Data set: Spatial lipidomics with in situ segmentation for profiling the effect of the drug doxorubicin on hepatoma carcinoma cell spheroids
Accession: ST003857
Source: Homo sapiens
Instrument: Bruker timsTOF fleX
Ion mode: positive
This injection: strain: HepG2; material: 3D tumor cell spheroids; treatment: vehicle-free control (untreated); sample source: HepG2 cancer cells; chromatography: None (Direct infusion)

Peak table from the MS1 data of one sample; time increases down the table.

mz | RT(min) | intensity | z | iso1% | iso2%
250.916 | 0.11 | 4.8e3 | - | - | -
433.234 | 0.11 | 1.4e4 | 1 | 36 | -
274.270 | 0.11 | 4.1e3 | - | - | -
570.918 | 0.12 | 1.2e4 | 1 | 27 | 9
587.921 | 0.12 | 7.5e3 | 1 | 29 | 8
497.982 | 0.12 | 5.3e3 | 1 | 34 | 12
723.935 | 0.12 | 4.9e3 | 1 | 28 | 11
357.973 | 0.12 | 7.9e3 | 1 | 24 | 82
274.271 | 0.12 | 4.9e3 | - | - | -
375.983 | 0.12 | 4.8e3 | 1 | 28 | 11
383.949 | 0.12 | 4.3e3 | 1 | 38 | -
247.085 | 0.12 | 4.9e3 | - | - | -
433.234 | 0.13 | 8.5e3 | 1 | 32 | -
290.100 | 0.13 | 3.9e3 | - | - | -
570.919 | 0.13 | 1.1e4 | 1 | 28 | 9
587.922 | 0.13 | 7.4e3 | 1 | 24 | 10
497.983 | 0.13 | 3.8e3 | - | - | -
433.234 | 0.14 | 5.4e3 | - | - | -
274.271 | 0.15 | 4.4e3 | - | - | -
357.973 | 0.16 | 9.4e3 | 1 | 26 | 57
383.949 | 0.16 | 3.9e3 | - | - | -
375.984 | 0.16 | 6.6e3 | 1 | 26 | -
497.982 | 0.16 | 5.2e3 | 1 | 41 | 14
245.041 | 0.16 | 4.9e3 | - | - | -
247.085 | 0.16 | 4.5e3 | - | - | -
203.059 | 0.16 | 3.9e3 | 1 | 10 | -
257.041 | 0.16 | 3.6e3 | 1 | 28 | -
570.919 | 0.17 | 1.1e4 | 1 | 26 | 10
587.921 | 0.17 | 6.5e3 | 1 | 27 | -
723.935 | 0.17 | 4.3e3 | 1 | 36 | 14
569.912 | 0.17 | 3.7e3 | - | - | -
570.919 | 0.18 | 1.2e4 | 1 | 30 | 9
587.922 | 0.18 | 6.8e3 | 1 | 28 | -
363.976 | 0.18 | 6.3e3 | - | - | -
359.973 | 0.18 | 5.6e3 | - | - | -
723.935 | 0.18 | 4.2e3 | 1 | 30 | -
569.912 | 0.18 | 3.5e3 | - | - | -
719.940 | 0.18 | 3.5e3 | 1 | 37 | 27
433.234 | 0.19 | 1.1e4 | 1 | 26 | 11
274.271 | 0.19 | 4.6e3 | - | - | -
